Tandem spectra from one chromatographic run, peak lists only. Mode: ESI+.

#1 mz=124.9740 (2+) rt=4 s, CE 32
79.054 [24]
80.050 [17]
81.070 [15]
82.066 [30]
88.953 [41]
89.941 [17]
92.901 [24]
93.013 [21]
97.007 [26]
97.028 [58]
97.040 [20]
97.064 [22]
97.077 [19]
107.951 [17]
111.024 [100]
124.974 [97]
128.987 [20]
133.980 [38]

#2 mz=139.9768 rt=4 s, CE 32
74.096 [100]
93.935 [2]
94.065 [5]
96.078 [27]
112.970 [2]
114.089 [16]
116.967 [3]
130.981 [11]

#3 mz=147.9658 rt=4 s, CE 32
53.940 [35]
55.968 [11]
69.934 [12]
70.942 [14]
84.960 [27]
88.953 [12]
90.948 [13]
102.092 [16]
103.940 [100]
111.023 [19]
119.945 [14]
120.057 [15]
121.030 [10]
121.950 [37]
125.002 [12]
129.947 [12]
130.029 [33]

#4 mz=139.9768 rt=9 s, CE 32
74.096 [100]
80.945 [2]
82.063 [2]
94.065 [3]
94.943 [2]
95.025 [3]
96.079 [22]
98.956 [2]
112.040 [3]
112.075 [3]
112.970 [2]
114.088 [19]
116.965 [5]
122.061 [3]
129.986 [5]
130.982 [10]

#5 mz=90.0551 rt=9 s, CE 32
70.065 [5]
71.929 [7]
72.081 [100]
72.937 [51]

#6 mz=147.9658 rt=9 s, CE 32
53.940 [24]
70.942 [21]
84.960 [33]
88.953 [10]
102.092 [18]
103.940 [100]
111.024 [17]
118.944 [11]
121.028 [16]
121.950 [33]
129.948 [11]
130.029 [37]
130.087 [19]
133.943 [12]

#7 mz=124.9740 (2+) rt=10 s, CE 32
79.055 [30]
81.070 [17]
82.065 [33]
88.932 [24]
88.953 [43]
89.940 [31]
92.900 [31]
97.008 [44]
97.028 [60]
97.040 [35]
97.064 [15]
97.076 [25]
107.950 [22]
108.045 [24]
111.024 [75]
124.974 [100]
128.986 [24]
133.979 [52]

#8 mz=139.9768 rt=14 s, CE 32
74.096 [100]
94.066 [2]
96.078 [23]
112.076 [3]
114.089 [16]
116.965 [2]
129.985 [3]
130.982 [8]

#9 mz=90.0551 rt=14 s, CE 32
70.065 [5]
71.929 [7]
71.952 [2]
72.081 [100]
72.937 [48]

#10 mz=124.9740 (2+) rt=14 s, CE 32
79.054 [20]
80.049 [15]
81.070 [14]
82.065 [25]
83.050 [16]
88.953 [30]
92.901 [21]
97.008 [26]
97.028 [42]
97.040 [22]
107.086 [14]
107.950 [21]
108.044 [21]
111.023 [100]
115.969 [14]
124.974 [75]
128.987 [15]
133.980 [55]

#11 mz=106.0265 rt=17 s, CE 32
55.935 [100]
60.045 [2]
69.934 [4]
71.930 [2]
72.937 [6]
73.937 [3]
73.945 [14]
75.945 [2]
78.997 [5]
79.054 [4]
87.944 [4]
87.994 [3]
88.932 [5]
88.952 [12]
91.054 [3]
97.008 [12]

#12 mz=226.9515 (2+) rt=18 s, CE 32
90.977 [12]
132.902 [3]
136.905 [6]
158.962 [2]
183.913 [6]
192.981 [10]
209.009 [3]
210.991 [17]
212.962 [2]
228.999 [100]
230.997 [4]
247.011 [7]

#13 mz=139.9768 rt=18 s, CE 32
74.096 [100]
93.936 [3]
94.065 [4]
96.079 [24]
112.038 [3]
113.034 [2]
114.089 [16]
116.965 [3]
129.987 [3]
130.982 [10]

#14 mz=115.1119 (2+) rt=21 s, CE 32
55.018 [38]
56.050 [21]
59.050 [51]
69.034 [32]
69.070 [79]
70.065 [100]
71.049 [27]
72.080 [21]
73.065 [22]
84.045 [44]
87.044 [79]
87.055 [37]
87.092 [35]
88.076 [49]
96.938 [57]
97.028 [20]
97.065 [22]
132.959 [36]

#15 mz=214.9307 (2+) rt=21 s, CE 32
84.081 [7]
84.960 [10]
130.982 [9]
134.906 [6]
140.967 [11]
152.931 [11]
158.977 [51]
168.924 [8]
172.993 [9]
174.985 [7]
183.911 [8]
184.912 [37]
186.927 [10]
196.920 [100]
202.924 [7]
204.938 [8]
218.869 [5]
232.934 [11]

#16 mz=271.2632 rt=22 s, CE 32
57.070 [19]
69.070 [15]
113.950 [13]
117.091 [11]
183.912 [19]
203.885 [23]
213.923 [14]
216.894 [19]
253.952 [15]
271.266 [100]

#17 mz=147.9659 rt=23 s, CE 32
53.939 [25]
69.934 [16]
70.942 [13]
79.072 [10]
84.960 [36]
102.092 [22]
103.939 [100]
106.039 [10]
106.992 [17]
111.023 [14]
120.058 [13]
121.028 [25]
121.951 [47]
129.947 [14]
130.030 [33]
133.941 [11]

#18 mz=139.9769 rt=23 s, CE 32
74.097 [100]
82.063 [2]
94.065 [3]
94.942 [2]
96.078 [24]
112.039 [2]
114.089 [16]
116.966 [3]
129.986 [3]
130.982 [8]

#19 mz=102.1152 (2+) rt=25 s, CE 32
57.058 [21]
58.065 [35]
70.066 [2]
71.073 [100]
71.575 [7]
72.081 [46]
75.092 [2]
84.081 [17]
84.960 [6]
85.089 [41]
85.590 [3]
112.112 [37]
113.116 [3]
129.138 [6]

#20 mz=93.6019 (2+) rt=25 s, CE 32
55.054 [2]
56.050 [2]
57.058 [43]
58.065 [17]
70.065 [9]
71.073 [100]
71.575 [7]
72.081 [30]
84.081 [19]
85.089 [16]
112.112 [42]
113.116 [2]

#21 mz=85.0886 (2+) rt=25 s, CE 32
55.055 [10]
56.050 [11]
56.965 [3]
57.058 [63]
57.560 [3]
58.065 [7]
70.065 [39]
71.073 [100]
71.575 [7]
71.952 [13]
72.081 [6]
85.089 [7]
112.112 [40]

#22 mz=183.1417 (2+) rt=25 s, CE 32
58.065 [39]
61.029 [15]
69.034 [24]
72.081 [23]
84.081 [47]
85.029 [14]
86.060 [14]
97.029 [26]
98.096 [63]
103.123 [25]
112.112 [100]
126.607 [34]
129.139 [61]
147.613 [20]
155.155 [14]
156.618 [15]
158.082 [23]
176.091 [23]

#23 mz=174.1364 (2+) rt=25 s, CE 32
58.065 [41]
69.034 [26]
70.065 [17]
72.081 [21]
84.081 [52]
85.028 [12]
86.060 [18]
97.028 [22]
98.097 [80]
103.123 [29]
105.602 [13]
112.112 [100]
126.607 [17]
129.139 [55]
155.154 [14]
156.618 [15]
158.081 [19]
176.091 [25]

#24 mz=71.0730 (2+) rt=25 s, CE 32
53.003 [3]
53.039 [3]
55.055 [100]
56.050 [52]
57.058 [87]
57.559 [4]
58.065 [26]
67.055 [17]
68.049 [10]
71.074 [22]
80.049 [2]
82.065 [16]
83.085 [5]
84.081 [87]
85.084 [3]
95.086 [3]
98.096 [3]
112.112 [36]

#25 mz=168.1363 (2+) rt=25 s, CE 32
55.935 [8]
71.929 [12]
72.937 [14]
73.945 [5]
84.081 [4]
89.940 [13]
90.948 [8]
98.097 [8]
105.935 [100]
107.951 [5]
112.112 [7]
117.935 [21]
123.946 [19]
129.139 [3]
131.951 [10]
135.945 [8]
146.082 [10]
149.961 [77]

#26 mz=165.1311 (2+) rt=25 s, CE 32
56.943 [10]
58.065 [10]
72.937 [23]
74.953 [43]
84.081 [15]
88.932 [21]
88.968 [18]
90.948 [54]
98.097 [17]
100.932 [12]
104.963 [43]
105.935 [10]
112.112 [32]
118.943 [100]
132.958 [20]
136.953 [43]
146.938 [12]
150.968 [15]

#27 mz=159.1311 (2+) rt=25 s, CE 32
58.065 [7]
80.945 [23]
84.081 [6]
94.961 [7]
96.962 [6]
98.097 [17]
98.956 [17]
112.112 [15]
112.971 [25]
116.966 [39]
126.987 [7]
130.982 [100]
131.953 [7]
141.002 [12]
144.998 [63]
145.969 [12]
146.081 [14]
156.997 [26]

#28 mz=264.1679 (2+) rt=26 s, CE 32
69.033 [31]
84.081 [76]
85.028 [20]
96.081 [15]
97.028 [19]
98.096 [77]
99.044 [16]
112.113 [32]
127.039 [21]
129.139 [30]
158.081 [36]
176.092 [100]
186.135 [35]
195.142 [16]
221.150 [21]
246.158 [48]
255.167 [36]
316.223 [16]

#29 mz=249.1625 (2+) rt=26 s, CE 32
57.034 [27]
73.028 [80]
84.081 [100]
84.960 [45]
98.096 [34]
110.071 [51]
112.112 [40]
127.123 [35]
129.103 [32]
129.138 [63]
146.082 [26]
165.131 [35]
174.901 [56]
192.912 [41]
208.959 [27]
234.952 [45]
240.160 [22]
266.914 [20]

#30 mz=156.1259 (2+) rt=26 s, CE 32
58.065 [25]
69.034 [30]
72.081 [30]
84.081 [57]
91.940 [16]
94.064 [14]
98.097 [34]
98.594 [16]
110.071 [21]
112.112 [100]
114.971 [16]
118.105 [13]
128.069 [28]
128.986 [39]
129.138 [15]
133.615 [16]
143.002 [25]
147.613 [33]

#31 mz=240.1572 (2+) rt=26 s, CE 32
57.034 [14]
73.029 [37]
84.081 [100]
96.081 [15]
98.097 [25]
110.072 [88]
112.076 [37]
112.113 [26]
126.092 [22]
127.125 [16]
129.103 [27]
129.140 [33]
139.123 [58]
142.087 [28]
157.133 [49]
160.097 [68]
163.109 [33]
202.113 [19]

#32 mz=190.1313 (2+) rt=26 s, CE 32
58.066 [31]
70.065 [12]
72.081 [17]
81.033 [19]
84.081 [51]
97.028 [17]
98.097 [100]
103.123 [47]
112.112 [58]
115.123 [14]
126.055 [13]
129.139 [23]
144.066 [16]
155.155 [21]
163.608 [26]
172.061 [100]
172.180 [19]
172.614 [16]

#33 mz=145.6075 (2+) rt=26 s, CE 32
58.066 [6]
72.081 [100]
75.092 [8]
84.081 [5]
112.112 [36]
129.139 [22]

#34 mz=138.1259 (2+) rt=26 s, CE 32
58.065 [77]
70.065 [14]
71.073 [26]
72.081 [39]
78.081 [13]
84.081 [46]
85.089 [19]
91.941 [25]
92.949 [15]
93.070 [13]
95.049 [27]
95.086 [14]
98.096 [100]
112.112 [92]
121.029 [42]
121.101 [21]
130.087 [24]
155.155 [29]

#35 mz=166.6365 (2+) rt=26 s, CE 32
58.065 [37]
72.081 [20]
84.044 [64]
84.081 [40]
84.960 [99]
85.089 [45]
86.060 [72]
98.060 [19]
98.097 [25]
103.940 [17]
110.097 [23]
112.112 [100]
115.123 [20]
120.082 [20]
129.139 [60]
130.050 [27]
149.610 [96]
187.108 [22]

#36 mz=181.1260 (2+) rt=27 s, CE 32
58.065 [22]
81.033 [16]
84.081 [36]
84.960 [32]
90.948 [18]
97.028 [15]
98.097 [61]
103.123 [16]
105.935 [100]
112.112 [42]
117.935 [15]
123.946 [30]
135.945 [16]
149.961 [100]
163.940 [26]
167.972 [26]
172.060 [39]
190.071 [42]

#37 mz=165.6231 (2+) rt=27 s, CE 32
56.943 [13]
58.065 [18]
72.937 [25]
74.953 [50]
84.081 [32]
88.932 [14]
88.968 [23]
90.948 [43]
98.096 [38]
100.932 [15]
104.963 [41]
105.934 [16]
112.112 [69]
118.943 [100]
129.140 [13]
132.958 [17]
136.953 [28]
158.080 [14]

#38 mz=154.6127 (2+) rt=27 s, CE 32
55.935 [23]
72.081 [29]
72.937 [13]
80.945 [16]
84.081 [29]
90.948 [41]
98.096 [40]
106.944 [21]
107.951 [27]
108.959 [21]
112.112 [35]
113.019 [15]
116.966 [20]
117.934 [24]
118.943 [35]
125.962 [16]
135.946 [100]
136.953 [20]

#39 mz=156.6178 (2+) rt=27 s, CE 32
58.066 [25]
69.034 [26]
72.081 [30]
84.081 [56]
85.076 [23]
91.940 [17]
97.028 [12]
98.097 [36]
110.073 [28]
112.112 [100]
113.115 [12]
114.971 [20]
128.069 [14]
128.986 [39]
129.138 [14]
139.123 [12]
143.003 [21]
147.613 [31]

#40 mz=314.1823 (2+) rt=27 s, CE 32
84.081 [100]
85.085 [4]
110.072 [23]
129.103 [28]
156.077 [36]
205.099 [5]
216.135 [7]
248.116 [4]
249.100 [7]
266.128 [6]
267.111 [8]
300.065 [8]
305.174 [4]
305.669 [32]
306.170 [10]
314.183 [52]
344.189 [5]
499.261 [12]

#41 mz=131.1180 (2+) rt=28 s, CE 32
55.935 [6]
58.065 [4]
70.942 [4]
72.081 [7]
84.081 [6]
84.928 [4]
84.960 [100]
86.097 [8]
86.944 [6]
88.953 [6]
98.097 [4]
102.938 [6]
102.969 [14]
105.935 [3]
112.112 [9]
114.119 [16]
116.967 [6]
131.119 [43]

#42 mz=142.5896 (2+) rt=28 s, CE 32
67.054 [7]
83.042 [20]
83.061 [3]
84.081 [34]
85.065 [4]
93.045 [3]
95.049 [2]
98.960 [3]
110.071 [100]
111.074 [11]
130.086 [7]
142.590 [3]
155.093 [6]
156.076 [7]

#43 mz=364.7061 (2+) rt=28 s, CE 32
84.081 [71]
110.071 [19]
112.112 [50]
127.123 [19]
129.103 [100]
129.138 [77]
156.077 [35]
227.223 [32]
230.149 [8]
239.222 [18]
249.100 [9]
267.111 [10]
291.192 [9]
293.233 [8]
329.254 [34]
347.267 [17]
364.706 [81]
499.262 [24]

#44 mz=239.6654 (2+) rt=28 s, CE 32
82.065 [17]
84.081 [43]
84.960 [20]
96.081 [16]
98.097 [27]
100.076 [22]
110.073 [11]
111.091 [11]
112.076 [43]
114.091 [17]
118.086 [19]
126.092 [31]
139.123 [85]
142.086 [28]
157.134 [75]
160.097 [100]
163.108 [32]
322.196 [26]

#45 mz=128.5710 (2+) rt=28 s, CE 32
58.065 [7]
72.081 [16]
84.081 [15]
112.112 [100]

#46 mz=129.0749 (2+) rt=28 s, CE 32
58.065 [7]
72.081 [18]
84.081 [17]
112.112 [100]

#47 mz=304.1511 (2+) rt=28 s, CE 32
84.081 [69]
102.054 [15]
110.072 [100]
112.112 [11]
127.123 [17]
129.103 [46]
129.138 [19]
148.060 [17]
152.580 [11]
167.093 [15]
195.088 [38]
230.625 [37]
239.631 [15]
256.130 [14]
257.932 [15]
258.143 [37]
276.155 [58]
314.137 [28]

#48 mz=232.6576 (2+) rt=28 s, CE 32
84.081 [9]
84.960 [37]
126.091 [6]
129.103 [8]
143.118 [7]
158.928 [51]
160.097 [11]
176.935 [27]
182.963 [7]
186.923 [33]
190.989 [6]
194.944 [9]
200.973 [36]
204.933 [29]
214.917 [36]
218.984 [100]
222.943 [7]
250.937 [31]

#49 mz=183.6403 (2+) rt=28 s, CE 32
58.065 [38]
61.028 [16]
69.034 [25]
70.065 [12]
72.081 [18]
84.081 [54]
86.060 [14]
97.029 [24]
98.096 [62]
103.123 [22]
112.112 [100]
126.607 [29]
129.139 [55]
132.607 [15]
147.613 [19]
156.618 [16]
158.082 [23]
176.092 [18]

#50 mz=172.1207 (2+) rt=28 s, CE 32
72.081 [20]
82.947 [31]
84.081 [100]
85.084 [40]
96.963 [67]
98.096 [70]
98.942 [20]
103.123 [37]
110.071 [27]
126.937 [40]
140.952 [18]
144.946 [22]
156.077 [23]
157.080 [16]
158.963 [16]
159.013 [15]
213.098 [15]
214.101 [20]

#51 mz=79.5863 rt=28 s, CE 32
55.055 [14]
56.050 [14]
57.058 [100]
57.560 [5]
58.065 [26]
67.054 [2]
68.050 [2]
70.065 [32]
71.074 [8]
72.081 [19]

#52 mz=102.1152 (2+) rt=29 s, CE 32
57.057 [23]
58.065 [35]
70.065 [4]
71.073 [100]
71.575 [6]
71.952 [2]
72.081 [54]
73.084 [2]
84.081 [21]
84.960 [23]
85.089 [40]
85.591 [5]
112.112 [42]
113.116 [3]
129.139 [6]
146.166 [2]

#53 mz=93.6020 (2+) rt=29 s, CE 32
55.055 [2]
57.058 [44]
57.559 [2]
58.065 [19]
70.065 [9]
71.073 [100]
71.575 [8]
72.081 [30]
84.081 [20]
85.089 [13]
112.112 [43]
113.116 [3]

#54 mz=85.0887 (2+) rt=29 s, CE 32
55.054 [11]
56.044 [2]
56.050 [13]
56.965 [16]
57.058 [67]
58.066 [6]
70.065 [42]
71.073 [100]
71.575 [8]
71.952 [70]
72.081 [5]
85.088 [8]
112.112 [43]
113.114 [3]

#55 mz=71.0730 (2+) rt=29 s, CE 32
53.039 [4]
55.055 [100]
56.050 [54]
57.058 [70]
57.559 [4]
58.066 [26]
65.617 [2]
67.054 [14]
68.050 [9]
71.074 [15]
82.065 [18]
83.085 [5]
84.081 [80]
85.084 [5]
95.086 [2]
112.112 [31]
113.115 [3]
127.526 [3]

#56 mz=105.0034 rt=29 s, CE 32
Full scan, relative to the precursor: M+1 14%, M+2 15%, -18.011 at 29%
68.982 [100]
69.984 [2]
86.993 [48]
105.003 [9]

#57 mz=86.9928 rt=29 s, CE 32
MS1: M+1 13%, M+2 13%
68.982 [100]
86.993 [33]

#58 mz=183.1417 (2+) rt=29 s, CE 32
58.065 [44]
69.034 [25]
70.066 [15]
72.081 [18]
84.081 [58]
85.029 [16]
97.028 [26]
98.096 [68]
103.123 [32]
112.112 [100]
126.607 [36]
129.139 [70]
132.608 [15]
147.612 [22]
155.156 [15]
156.619 [21]
158.083 [20]
176.091 [24]

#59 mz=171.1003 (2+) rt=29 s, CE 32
84.081 [100]
85.084 [3]
95.060 [3]
110.071 [32]
122.071 [5]
139.585 [4]
150.067 [3]
156.077 [33]
162.587 [7]
167.093 [15]
178.062 [6]
195.088 [20]
213.098 [28]
214.102 [4]

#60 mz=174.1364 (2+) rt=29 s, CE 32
58.065 [37]
69.033 [24]
70.065 [13]
72.081 [17]
84.081 [53]
84.944 [12]
85.029 [14]
86.060 [15]
97.029 [19]
98.096 [65]
98.959 [29]
103.123 [23]
112.112 [100]
128.933 [20]
129.139 [51]
142.950 [12]
158.081 [18]
176.092 [31]

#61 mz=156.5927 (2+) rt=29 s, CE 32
60.056 [11]
70.065 [61]
82.053 [3]
83.060 [7]
95.060 [9]
100.939 [3]
104.066 [23]
110.071 [100]
111.079 [26]
112.087 [18]
125.076 [3]
127.069 [16]
133.590 [38]
134.091 [7]
139.074 [5]
147.588 [4]
156.592 [4]
175.119 [8]

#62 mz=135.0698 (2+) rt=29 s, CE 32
70.065 [6]
70.980 [38]
84.081 [23]
84.960 [100]
88.952 [14]
88.990 [32]
98.096 [14]
103.005 [5]
107.001 [8]
116.985 [20]
120.726 [5]
132.286 [4]
161.458 [5]
208.072 [5]
224.070 [5]
226.092 [7]
238.092 [7]

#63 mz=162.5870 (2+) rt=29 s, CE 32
84.081 [50]
84.960 [100]
86.943 [12]
98.987 [6]
99.961 [16]
100.958 [88]
102.938 [8]
110.071 [17]
126.937 [6]
127.024 [8]
130.933 [7]
144.949 [19]
144.991 [5]
145.035 [40]
156.077 [15]
167.093 [8]
195.089 [8]
213.098 [10]

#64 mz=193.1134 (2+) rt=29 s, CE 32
56.050 [11]
74.060 [54]
84.081 [21]
84.960 [18]
102.055 [10]
110.071 [100]
128.986 [11]
129.102 [16]
152.593 [9]
156.077 [9]
161.598 [10]
174.977 [10]
175.595 [24]
176.122 [9]
193.113 [14]
221.139 [19]
249.133 [13]
284.172 [9]

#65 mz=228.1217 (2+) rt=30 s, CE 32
70.029 [50]
84.081 [50]
87.055 [44]
88.039 [100]
110.071 [76]
129.102 [31]
153.089 [29]
156.077 [99]
162.587 [43]
176.092 [67]
195.089 [23]
202.090 [22]
210.603 [30]
211.096 [38]
213.098 [86]
219.609 [53]
228.125 [25]
341.193 [34]

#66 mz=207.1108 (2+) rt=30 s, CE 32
84.045 [50]
84.081 [57]
102.055 [37]
110.071 [100]
111.074 [7]
129.102 [19]
130.050 [39]
152.592 [13]
156.077 [11]
175.103 [15]
184.108 [25]
188.957 [8]
198.105 [12]
207.111 [27]
221.142 [17]
249.141 [17]
266.165 [11]
284.173 [11]

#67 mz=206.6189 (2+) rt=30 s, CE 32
84.044 [44]
84.081 [83]
102.055 [38]
110.071 [100]
129.102 [20]
130.050 [37]
152.592 [13]
156.077 [14]
161.105 [8]
175.102 [16]
184.108 [24]
188.956 [11]
189.113 [8]
198.106 [18]
221.143 [15]
249.144 [14]
266.168 [12]
267.105 [8]

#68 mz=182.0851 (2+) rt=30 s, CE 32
84.081 [52]
84.960 [15]
105.935 [33]
111.092 [23]
112.112 [12]
136.087 [41]
149.961 [38]
150.569 [40]
159.082 [47]
159.578 [20]
164.074 [10]
164.566 [22]
167.973 [10]
173.080 [100]
173.579 [34]
182.086 [31]
190.989 [14]
209.089 [19]

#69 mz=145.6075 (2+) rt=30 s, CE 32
58.065 [4]
72.081 [100]
75.091 [7]
84.081 [4]
84.960 [5]
99.029 [2]
100.958 [3]
112.112 [39]
117.040 [3]
129.139 [21]

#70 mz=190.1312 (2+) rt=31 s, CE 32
58.065 [33]
81.034 [19]
84.081 [88]
84.960 [29]
97.028 [18]
98.097 [100]
103.123 [49]
112.112 [62]
129.138 [24]
133.073 [27]
144.066 [20]
144.575 [22]
155.155 [19]
163.608 [23]
167.071 [74]
172.061 [84]
172.978 [27]
181.068 [38]

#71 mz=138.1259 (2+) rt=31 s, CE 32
58.066 [37]
72.081 [25]
84.045 [53]
84.081 [100]
84.960 [54]
85.088 [10]
88.952 [13]
92.949 [12]
95.049 [8]
97.040 [8]
98.097 [58]
102.970 [7]
112.112 [47]
121.029 [9]
129.103 [13]
130.086 [43]
147.112 [9]
155.154 [17]

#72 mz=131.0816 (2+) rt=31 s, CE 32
51.058 [4]
64.563 [12]
78.560 [27]
84.081 [44]
84.927 [5]
84.960 [100]
85.084 [7]
86.943 [6]
87.056 [4]
91.053 [11]
101.563 [29]
102.937 [8]
111.092 [4]
128.070 [5]
129.102 [14]
147.114 [7]
157.097 [4]
185.093 [6]

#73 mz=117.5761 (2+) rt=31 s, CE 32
60.045 [32]
70.980 [4]
71.952 [5]
72.081 [4]
84.081 [68]
84.960 [100]
85.084 [3]
100.111 [9]
102.971 [2]
130.087 [18]

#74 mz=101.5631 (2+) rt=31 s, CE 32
51.058 [4]
57.058 [28]
58.065 [35]
68.982 [100]
69.983 [16]
71.073 [93]
72.081 [45]
80.812 [3]
82.928 [4]
84.081 [62]
85.089 [39]
86.993 [29]
87.994 [5]
112.112 [40]
129.139 [4]
130.086 [3]
170.853 [3]
200.223 [3]

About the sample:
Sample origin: Homo sapiens
Mass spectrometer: Thermo Q Exactive HF-X Orbitrap
Run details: birth outcome: Not-live birth; clinical group: low semen quality; material: seminal plasma; chromatography: Reversed phase; Acquity UPLC HSS T3 C18 (100 x 2.1mm, 1.8um); seminal quality: LSQ
Data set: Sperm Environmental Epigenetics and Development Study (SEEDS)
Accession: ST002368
